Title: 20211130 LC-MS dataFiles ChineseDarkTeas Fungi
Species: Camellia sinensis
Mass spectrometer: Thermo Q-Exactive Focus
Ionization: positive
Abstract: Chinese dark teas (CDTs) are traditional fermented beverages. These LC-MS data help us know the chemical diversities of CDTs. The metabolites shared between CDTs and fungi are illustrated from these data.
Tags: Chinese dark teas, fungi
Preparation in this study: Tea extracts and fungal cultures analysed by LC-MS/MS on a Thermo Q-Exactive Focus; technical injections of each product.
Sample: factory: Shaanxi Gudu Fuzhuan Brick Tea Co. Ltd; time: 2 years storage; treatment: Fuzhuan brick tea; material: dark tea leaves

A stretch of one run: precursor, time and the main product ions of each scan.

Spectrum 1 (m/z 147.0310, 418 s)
top:
124.0152
high:
142.0257
mid:
97.0078 99.0035 147.0311
low:
78.9972 106.0042 122.0195

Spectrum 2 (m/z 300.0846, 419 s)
top:
277.0688
high:
300.0837
mid:
85.0789 202.0370

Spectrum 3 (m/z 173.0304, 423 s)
top:
122.0193 150.0144
high:
99.0034 132.0037
mid:
80.9928 104.0087

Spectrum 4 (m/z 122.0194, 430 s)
top:
122.0195
high:
56.9652 79.0181 88.0233 97.0078
mid:
70.0127 78.9971 99.0035
low:
58.9609 60.9869 61.0077 80.9930 104.0088 104.0327 120.0237

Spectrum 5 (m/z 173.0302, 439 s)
top:
122.0194 150.0144
high:
99.0034 132.0037
mid:
80.9926 97.0079 104.0084
low:
148.9771

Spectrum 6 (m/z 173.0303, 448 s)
top:
122.0195 150.0144
high:
99.0035 132.0037
mid:
80.9929 97.0079 104.0089
low:
148.9768 149.9792

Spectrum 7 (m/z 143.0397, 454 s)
top:
79.0181 120.0239
high:
56.9653 70.0127 88.0234 97.0078
mid:
60.9581 61.0073 78.9972 102.0130 102.0225 114.1153
low:
60.9870 85.0761 100.1123

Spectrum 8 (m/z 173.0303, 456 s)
top:
122.0194 150.0144
high:
99.0035 132.0039
mid:
80.9929 97.0081 104.0088
low:
78.9972 126.9982 149.9789

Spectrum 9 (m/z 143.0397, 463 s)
top:
79.0181 120.0238
high:
56.9652 70.0128 88.0233 97.0079
mid:
60.9580 78.9973 85.0762 100.1122 102.0134 102.0219 114.1153
low:
60.9868 61.0076

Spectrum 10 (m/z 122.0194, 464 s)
top:
122.0195
high:
56.9652 79.0181 97.0078
mid:
70.0127 78.9973 88.0234 99.0034
low:
58.9607 60.9868 80.9929 84.9598 104.0091 104.0504 120.0234

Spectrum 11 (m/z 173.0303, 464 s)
top:
122.0195 150.0144
high:
99.0035 132.0037
mid:
97.0079 104.0088
low:
126.9982 149.9790 173.0301

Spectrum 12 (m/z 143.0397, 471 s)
top:
79.0180 120.0238
high:
56.9652 70.0127 88.0233 97.0078
mid:
61.0073 78.9972 85.0761 102.0134 102.0221 114.1153
low:
60.9581 100.1123
